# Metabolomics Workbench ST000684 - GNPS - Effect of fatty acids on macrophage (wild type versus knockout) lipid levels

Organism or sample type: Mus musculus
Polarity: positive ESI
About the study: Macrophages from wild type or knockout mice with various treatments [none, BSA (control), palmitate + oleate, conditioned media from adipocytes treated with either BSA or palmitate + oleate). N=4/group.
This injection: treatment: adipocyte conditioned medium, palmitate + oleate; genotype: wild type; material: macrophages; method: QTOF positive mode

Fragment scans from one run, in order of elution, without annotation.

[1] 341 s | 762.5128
strong (>30%): 621.490 762.514
medium (5-30%): 184.073 577.514 704.577
weak (<5%): 311.256 703.574

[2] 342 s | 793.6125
strong (>30%): 339.289 340.293 776.554
medium (5-30%): 604.539 758.544
weak (<5%): 184.073 740.531

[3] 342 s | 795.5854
strong (>30%): 339.291 340.294 341.297 342.300 778.561 795.578
medium (5-30%): 760.556
weak (<5%): 606.539 737.590 742.530

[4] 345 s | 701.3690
strong (>30%): 184.072 683.535
medium (5-30%): 559.472 560.474 603.521 666.503 682.022

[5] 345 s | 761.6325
strong (>30%): 703.578
medium (5-30%): 184.073 761.633
weak (<5%): 576.507 685.566

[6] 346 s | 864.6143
strong (>30%): 806.566 864.618
medium (5-30%): 184.073 521.514 522.516 846.625
weak (<5%): 265.272 520.508 804.530 847.582

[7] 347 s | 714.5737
strong (>30%): 573.487 703.574
medium (5-30%): 184.072 542.492 666.485 704.574 706.541
weak (<5%): 543.498 667.489 707.548

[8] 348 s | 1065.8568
strong (>30%): 703.577 725.557
medium (5-30%): 184.072 542.492 666.478 704.582 726.562 1065.849
weak (<5%): 543.491 666.508

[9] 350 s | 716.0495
strong (>30%): 184.072 706.539 707.540
medium (5-30%): 542.490 574.494 575.494 666.486 703.576 708.545 716.039

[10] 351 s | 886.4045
strong (>30%): 869.371
medium (5-30%): 395.237 633.216 673.247 751.294 791.325 870.371 886.399
weak (<5%): 341.130 459.208

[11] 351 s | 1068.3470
strong (>30%): 869.369
medium (5-30%): 199.137 200.094 541.538 703.594 706.538 751.264 865.653 871.380 1051.631

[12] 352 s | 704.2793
strong (>30%): 184.073
medium (5-30%): 185.076 686.571
weak (<5%): 86.097 125.000 702.329
